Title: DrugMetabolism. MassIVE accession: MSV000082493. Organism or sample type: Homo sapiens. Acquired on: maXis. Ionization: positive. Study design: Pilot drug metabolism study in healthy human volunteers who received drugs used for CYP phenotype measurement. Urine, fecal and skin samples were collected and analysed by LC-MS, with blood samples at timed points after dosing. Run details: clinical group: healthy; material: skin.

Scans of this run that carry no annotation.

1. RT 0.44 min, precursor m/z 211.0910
strong (>30%): 149.055
medium (5-30%): 105.029 106.030 122.097 150.059 151.070 189.044 193.047
weak (<5%): 105.011 122.999 126.057 140.983 165.098 166.078

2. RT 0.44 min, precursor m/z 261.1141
strong (>30%): 111.110 128.036 185.125 196.165 200.118 205.066 209.080 213.049 218.927 218.962 227.095 242.058 246.027 246.134

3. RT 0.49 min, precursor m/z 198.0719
strong (>30%): 198.075
medium (5-30%): 95.080 109.053 119.041 137.050 139.031 139.066 151.036 153.042 158.968 168.133 179.064 181.013

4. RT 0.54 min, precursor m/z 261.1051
strong (>30%): 261.108
medium (5-30%): 85.020 97.021 115.030 128.066 158.052 163.025 167.067 185.084 196.132 197.979 214.140 230.080 237.021

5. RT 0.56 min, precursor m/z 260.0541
strong (>30%): 125.013 128.060 149.003 158.996 172.940 177.009 183.062 184.991 198.012 201.037 201.064 208.113 240.011 256.044

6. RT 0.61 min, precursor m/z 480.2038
strong (>30%): 166.083
medium (5-30%): 120.077 121.084 157.047 167.089 275.170 312.053 328.847 337.096 347.016 354.932 377.047 399.959 414.938

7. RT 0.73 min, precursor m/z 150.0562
strong (>30%): 105.027 150.058
medium (5-30%): 116.965 122.007 131.998 133.003

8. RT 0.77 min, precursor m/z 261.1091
strong (>30%): 261.106
medium (5-30%): 97.056 142.044 147.040 148.074 164.916 170.970 211.064 218.023 236.954 245.054
weak (<5%): 146.937 189.094 242.067

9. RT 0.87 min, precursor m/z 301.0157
strong (>30%): 221.058 222.057 301.017
medium (5-30%): 185.081 186.091 219.061 223.053
weak (<5%): 124.024 133.057 137.025 226.958 275.980 282.157 299.145

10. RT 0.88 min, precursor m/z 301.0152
strong (>30%): 221.057
medium (5-30%): 186.089 222.060 223.054 301.017
weak (<5%): 89.020 185.072 204.029 221.097

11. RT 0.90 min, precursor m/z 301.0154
strong (>30%): 221.057
medium (5-30%): 185.080 186.087 219.047 222.062 223.055 301.015
weak (<5%): 105.029 154.103 163.110 202.105 204.034 233.094 281.127

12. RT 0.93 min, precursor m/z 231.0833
strong (>30%): 231.082
medium (5-30%): 105.028 132.015 175.075 181.044 198.999 213.089 213.919 221.054 223.059

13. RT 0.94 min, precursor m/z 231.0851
strong (>30%): 188.123 189.127 201.994 205.035 219.010
medium (5-30%): 140.073 192.998 223.066

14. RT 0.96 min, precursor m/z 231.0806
strong (>30%): 95.079 116.990 167.029 176.966 177.951 178.996 181.031 188.110 198.014 215.086 218.063 221.067 224.059 231.078

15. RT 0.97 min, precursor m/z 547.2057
strong (>30%): 337.104
medium (5-30%): 233.074 338.109
weak (<5%): 339.106

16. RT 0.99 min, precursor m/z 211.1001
strong (>30%): 149.055
medium (5-30%): 105.026 106.031 120.079 123.093 150.044 150.083 192.146 195.107 196.131

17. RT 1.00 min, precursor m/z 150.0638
strong (>30%): 105.027
medium (5-30%): 98.997 99.077 113.935 122.009 131.046 131.948

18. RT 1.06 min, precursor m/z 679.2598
strong (>30%): 337.103 365.136
medium (5-30%): 338.098 366.141 451.051
weak (<5%): 127.106 338.705 367.154 393.023 421.884 441.879 469.002 515.049 523.457

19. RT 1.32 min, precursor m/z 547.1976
strong (>30%): 337.105
medium (5-30%): 233.076 338.107

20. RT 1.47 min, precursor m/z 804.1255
strong (>30%): 183.096
medium (5-30%): 184.103 185.096 237.066 452.731 482.727 568.799 595.523 620.840 621.998 644.012 666.969 683.193 736.805

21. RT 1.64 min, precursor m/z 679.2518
strong (>30%): 337.104 365.136
medium (5-30%): 338.110 366.142
weak (<5%): 283.024 365.100 477.987 503.198 508.182 522.102 565.963

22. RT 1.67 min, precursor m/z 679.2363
strong (>30%): 337.101 365.136
medium (5-30%): 338.107 366.138

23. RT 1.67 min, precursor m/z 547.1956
strong (>30%): 337.104
medium (5-30%): 233.075 338.109
weak (<5%): 247.042 339.107 432.070

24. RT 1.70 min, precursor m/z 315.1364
strong (>30%): 149.056
medium (5-30%): 105.028 150.060

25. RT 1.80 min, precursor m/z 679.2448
strong (>30%): 337.102 365.135 366.139
medium (5-30%): 338.105 367.138
weak (<5%): 339.129 365.198 551.142

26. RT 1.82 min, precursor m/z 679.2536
strong (>30%): 337.103 365.136 366.137
medium (5-30%): 337.062 338.104 339.110 345.247 367.151
weak (<5%): 229.100 308.071 337.196 376.916 435.060 543.899

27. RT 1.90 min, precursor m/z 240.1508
strong (>30%): 89.053 133.081
medium (5-30%): 105.028 107.066 117.085 134.084 151.097 152.105 163.069 177.110 178.114 180.101 195.108 223.053

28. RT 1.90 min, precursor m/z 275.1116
strong (>30%): 275.109
medium (5-30%): 239.969 258.172
weak (<5%): 120.038 172.086 216.122 253.883 254.956 268.921

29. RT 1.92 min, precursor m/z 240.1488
strong (>30%): 89.053 133.080
medium (5-30%): 117.073 151.091 163.072 165.021 165.054 177.113 181.049 195.084 195.125 207.067 207.084 223.131

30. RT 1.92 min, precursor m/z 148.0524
strong (>30%): 93.015 111.038 124.029

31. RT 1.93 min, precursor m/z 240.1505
strong (>30%): 89.053 133.081 163.073
medium (5-30%): 81.952 133.020 140.030 141.955 150.140 151.088 193.042 195.123 221.077 221.147 240.152

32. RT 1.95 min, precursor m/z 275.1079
strong (>30%): 275.111
medium (5-30%): 99.038 120.079 145.012 188.063 188.957 191.947 216.114 223.044 227.062 239.071 253.029 257.192 260.112

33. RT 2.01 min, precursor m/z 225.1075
strong (>30%): 225.106
medium (5-30%): 114.050 141.944 161.022 165.105 165.128 169.990 172.046 173.056 195.046 198.044 207.099 209.092 209.151

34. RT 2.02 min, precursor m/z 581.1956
strong (>30%): 303.087 304.090 337.103 435.127
medium (5-30%): 127.035 255.088 259.058 267.155 305.085 338.104 409.055 427.147 460.068 550.987

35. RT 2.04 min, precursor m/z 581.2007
strong (>30%): 303.088 304.089 435.128
medium (5-30%): 127.041 234.043 243.080 267.115 271.065 287.052 291.082 337.109 361.077 410.092 427.101

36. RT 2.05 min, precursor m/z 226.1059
strong (>30%): 226.104
medium (5-30%): 126.051
weak (<5%): 97.058 105.027 128.024 167.091 180.874 185.918 204.960 205.080 207.096 209.152 212.052 216.056

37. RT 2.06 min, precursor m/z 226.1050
strong (>30%): 226.104
medium (5-30%): 105.027 126.045 169.118 192.033 207.094 211.040 216.073
weak (<5%): 126.028 149.095 157.985 177.956 181.083 183.136

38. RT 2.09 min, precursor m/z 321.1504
strong (>30%): 303.138 321.150
medium (5-30%): 304.143 319.139
weak (<5%): 105.029 128.147 136.040 153.063 153.095 192.038 251.047 267.049 303.093 310.181

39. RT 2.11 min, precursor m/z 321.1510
strong (>30%): 303.141 321.152
medium (5-30%): 139.036 241.010 304.146
weak (<5%): 97.021 210.036 222.977 228.971 269.027 287.119 302.155 319.133 319.159

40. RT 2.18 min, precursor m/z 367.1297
strong (>30%): 321.121 365.135
medium (5-30%): 233.069
weak (<5%): 207.052 277.103

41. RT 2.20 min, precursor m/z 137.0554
strong (>30%): 137.054
medium (5-30%): 93.061 98.970 122.030

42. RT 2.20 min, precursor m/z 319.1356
strong (>30%): 319.134
medium (5-30%): 149.055 150.057 151.055 156.070 156.978 158.033 175.152 185.038 201.120 261.129 283.145 317.043 317.116

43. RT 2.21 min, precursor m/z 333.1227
strong (>30%): 149.055
medium (5-30%): 150.058 271.093 282.119
weak (<5%): 105.020 138.053 167.069 184.061 193.090 219.955 232.109 278.124 282.081 287.103

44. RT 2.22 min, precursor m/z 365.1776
strong (>30%): 347.167 365.178
medium (5-30%): 185.081
weak (<5%): 149.013 153.054 181.044 191.072 232.109 243.095 277.036 291.096 297.058 348.170 363.152

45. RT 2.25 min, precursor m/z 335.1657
strong (>30%): 303.136 335.164
medium (5-30%): 137.056 138.052 149.056 150.058 155.042 167.073 181.060 204.101 272.107 304.132 305.142 317.200

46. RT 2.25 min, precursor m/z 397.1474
strong (>30%): 397.150
medium (5-30%): 217.036 219.135 234.086 235.092 249.159 257.043 295.145 317.132 337.074 337.104 366.119 376.997 395.171

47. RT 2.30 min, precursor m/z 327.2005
strong (>30%): 89.053 133.082 177.105 327.199
medium (5-30%): 134.086 167.017 203.059 221.137 222.143 239.146 249.057 283.173 325.163 325.194

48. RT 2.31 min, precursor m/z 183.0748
strong (>30%): 183.074
medium (5-30%): 113.962 159.966 161.063 164.073
weak (<5%): 81.026 83.083 90.940 107.949 112.036 112.943 141.953 147.016 158.958

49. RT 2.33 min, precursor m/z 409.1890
strong (>30%): 409.193
medium (5-30%): 227.054 391.196 407.190
weak (<5%): 89.052 193.043 195.127 266.101 317.125 345.086 355.051 367.213 382.070 392.200

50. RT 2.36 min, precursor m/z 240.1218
strong (>30%): 240.122
medium (5-30%): 126.053 163.073
weak (<5%): 104.066 105.028 123.079 127.051 135.113 137.098 181.042 181.116 195.101 205.096 222.087

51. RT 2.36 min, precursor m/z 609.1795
strong (>30%): 609.177
medium (5-30%): 265.150 293.140 295.111 297.127 298.130 337.104 338.102 365.122 365.147 366.130 382.047 606.228 607.202

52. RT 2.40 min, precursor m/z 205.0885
strong (>30%): 187.094 205.088
medium (5-30%): 119.079 123.076 141.090 169.087 170.094 183.073
weak (<5%): 95.081 150.092 152.036 168.054 172.125 188.097

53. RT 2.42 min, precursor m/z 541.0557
strong (>30%): 271.030
medium (5-30%): 156.007 181.049 268.158 273.029 479.245
weak (<5%): 157.011 199.059 272.033 281.135 337.103

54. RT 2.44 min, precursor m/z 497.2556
strong (>30%): 497.252
medium (5-30%): 181.048 337.104 453.198 479.244 480.246
weak (<5%): 219.099 222.079 225.105 249.114 270.116 281.135 454.186 495.242

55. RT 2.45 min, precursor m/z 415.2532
strong (>30%): 89.053 133.081 177.109 415.257
medium (5-30%): 221.139 309.189
weak (<5%): 90.059 131.064 134.085 239.148 265.164 283.186 327.201 397.250

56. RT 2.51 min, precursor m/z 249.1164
strong (>30%): 249.114
medium (5-30%): 201.053 204.076 213.109 231.136
weak (<5%): 83.076 119.091 142.072 161.062 168.106 175.016 175.092 232.071 232.092

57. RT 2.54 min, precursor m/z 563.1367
strong (>30%): 337.105 387.134 563.135
medium (5-30%): 181.047 231.055 249.072 267.152 338.109 365.086 366.083 388.132 389.129 391.125
weak (<5%): 263.089

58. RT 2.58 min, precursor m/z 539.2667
strong (>30%): 539.266
medium (5-30%): 225.106 297.147 326.105 337.101 353.203 409.089 481.274 537.255
weak (<5%): 181.046 283.153 338.103 413.117 434.460

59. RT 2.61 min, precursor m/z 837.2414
strong (>30%): 285.019
medium (5-30%): 156.007 249.110 286.023 287.017
weak (<5%): 288.017

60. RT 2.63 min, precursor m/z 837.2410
strong (>30%): 285.019 287.017
medium (5-30%): 156.007 249.112 286.024
weak (<5%): 181.045 271.093 289.023 375.114 519.156 575.213 619.087 799.030 812.366

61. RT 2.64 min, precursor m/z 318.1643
strong (>30%): 318.165
medium (5-30%): 149.058 150.062 177.050 316.184
weak (<5%): 105.027 134.052 139.026 151.070 175.070 252.208 281.300 283.150 284.034

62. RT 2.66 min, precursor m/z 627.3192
strong (>30%): 624.035 627.318
medium (5-30%): 151.035 283.149 307.146 310.175 337.097 365.131 383.196 622.020 625.041
weak (<5%): 347.110 417.155 623.014

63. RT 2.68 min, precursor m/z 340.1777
strong (>30%): 338.108 340.177
medium (5-30%): 163.073
weak (<5%): 105.025 133.084 146.092 150.070 177.103 181.044 239.102 255.004 323.178 337.104 338.676

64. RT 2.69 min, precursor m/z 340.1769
strong (>30%): 338.107 340.178
medium (5-30%): 89.053 163.071 181.044 251.065 267.151 337.099 338.170
weak (<5%): 195.097 197.113 253.069 267.085 324.135

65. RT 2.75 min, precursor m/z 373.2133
strong (>30%): 89.054 133.082 144.074 149.055 166.087 177.110 188.101 221.139
medium (5-30%): 121.095 134.084 175.100 210.113 232.126 254.148

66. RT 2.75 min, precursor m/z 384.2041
strong (>30%): 384.204
weak (<5%): 87.001 133.087 144.073 169.112 177.899 203.030 226.124 232.132 247.060 283.088 365.207 381.700 382.208

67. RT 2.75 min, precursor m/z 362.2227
strong (>30%): 89.054 102.062 124.077 133.082 163.072 177.109
medium (5-30%): 80.049 111.069 123.045 146.089 151.093 155.098 191.143 221.133

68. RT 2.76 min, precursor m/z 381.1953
strong (>30%): 381.194
medium (5-30%): 89.054 144.071 166.087 210.112 221.141 325.156 379.178 379.212
weak (<5%): 123.076 133.079 135.076 177.109 256.097

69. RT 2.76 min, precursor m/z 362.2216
strong (>30%): 89.052 124.074 133.082 155.094 163.072 177.108 193.085
medium (5-30%): 80.051 172.127 199.127 239.112 243.098 322.155 360.174

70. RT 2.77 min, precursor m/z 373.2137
strong (>30%): 211.165
medium (5-30%): 136.118 137.053 144.069 164.038 166.086 175.091 175.148 177.111 179.063 188.102 193.159 212.176 232.123

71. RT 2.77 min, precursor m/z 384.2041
strong (>30%): 384.203
medium (5-30%): 89.048 124.076 133.083 155.097 177.110 268.094
weak (<5%): 83.042 146.091 177.084 267.118 281.131 382.135 382.193

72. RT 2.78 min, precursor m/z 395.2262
strong (>30%): 89.054 133.080 144.073 166.087 177.109 188.101 211.091
medium (5-30%): 146.090 175.093 210.113 221.137 232.125 393.191 393.221

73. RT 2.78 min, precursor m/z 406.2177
strong (>30%): 406.217
medium (5-30%): 403.716
weak (<5%): 133.079 144.073 164.076 166.090 265.165 272.148 273.151 349.161 371.146 395.226 404.216 404.715

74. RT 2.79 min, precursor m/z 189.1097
strong (>30%): 125.091 171.098 189.110
medium (5-30%): 83.077 97.094 153.089
weak (<5%): 93.069 98.099 107.081 126.096 135.075 143.102 171.046 172.098

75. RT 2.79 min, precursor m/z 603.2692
strong (>30%): 415.164
medium (5-30%): 227.058 245.067 263.080 416.167 417.168
weak (<5%): 433.177

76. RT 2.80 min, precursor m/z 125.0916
strong (>30%): 125.090
medium (5-30%): 81.064 83.042 97.094 107.078
weak (<5%): 112.036

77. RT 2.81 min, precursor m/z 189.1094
strong (>30%): 125.091 171.099 189.111
medium (5-30%): 83.080 97.096 143.102
weak (<5%): 101.090 107.079 126.097 135.077 143.044 165.105 172.101 172.148

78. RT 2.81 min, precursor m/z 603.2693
strong (>30%): 415.163
medium (5-30%): 245.068 263.079 416.167
weak (<5%): 227.061 291.120 417.169 433.172

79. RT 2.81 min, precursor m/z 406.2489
strong (>30%): 89.053 133.082 177.110
medium (5-30%): 80.047 87.038 90.057 102.064 111.066 124.083 146.091 155.095 199.124 221.141 265.159

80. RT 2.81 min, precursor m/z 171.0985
strong (>30%): 83.079 97.096 125.091
medium (5-30%): 81.067 83.039 101.089 104.018 107.081 117.039 125.057 126.093 135.076 153.090 171.099

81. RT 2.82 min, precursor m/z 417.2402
strong (>30%): 89.053 133.081 144.072 166.089 167.068 177.111 188.101 210.114 415.159 417.238
medium (5-30%): 221.132 232.129 401.160 415.108

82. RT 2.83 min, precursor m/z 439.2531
strong (>30%): 89.053 133.081 144.073 166.087 188.101 210.115
medium (5-30%): 87.038 155.097 177.108 221.138 232.128 265.159 437.248 439.250

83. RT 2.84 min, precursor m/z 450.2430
strong (>30%): 450.243
weak (<5%): 89.054 133.084 144.071 166.085 177.112 188.101 210.115 232.131 439.259 439.755 447.236 447.739 448.240

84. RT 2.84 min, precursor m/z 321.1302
strong (>30%): 321.129
medium (5-30%): 121.096 181.047 303.207 319.152
weak (<5%): 125.054 197.116 226.113 250.054 280.165 284.202 296.037 299.082 302.698

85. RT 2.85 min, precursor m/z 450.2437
strong (>30%): 450.243
medium (5-30%): 89.054 133.082 155.094 177.108 221.136
weak (<5%): 80.048 87.040 102.062 124.074 144.076 168.103 199.124 447.241

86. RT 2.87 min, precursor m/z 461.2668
strong (>30%): 89.055 133.081 144.074 166.087 177.107 188.099 210.114
medium (5-30%): 131.065 221.139 232.126 254.142 276.156 284.177 425.222

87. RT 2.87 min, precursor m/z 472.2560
strong (>30%): 472.256
medium (5-30%): 469.252 469.749 470.249
weak (<5%): 133.084 144.077 166.086 177.105 188.100 210.114 261.108 297.152 461.266 462.268

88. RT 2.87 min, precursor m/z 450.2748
strong (>30%): 89.053 133.080 155.096 177.110 199.125
medium (5-30%): 102.062 124.076 131.064 146.090 164.101 168.105 221.132 243.148 447.234

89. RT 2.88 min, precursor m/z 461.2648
strong (>30%): 89.053 90.055 133.083 144.075 166.088 177.111 188.101 210.112 221.135
medium (5-30%): 199.124 232.127 243.152 254.141 458.235

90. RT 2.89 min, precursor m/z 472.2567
strong (>30%): 89.054 133.082 155.096 177.109 472.256
medium (5-30%): 80.048 87.038 102.062 124.076 146.090 199.123 221.136 243.151 469.263

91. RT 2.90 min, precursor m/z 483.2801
strong (>30%): 89.054 133.081 144.074 166.085 177.109 188.099 210.117 232.129 481.248 483.283
medium (5-30%): 155.098 199.124 221.138 254.144
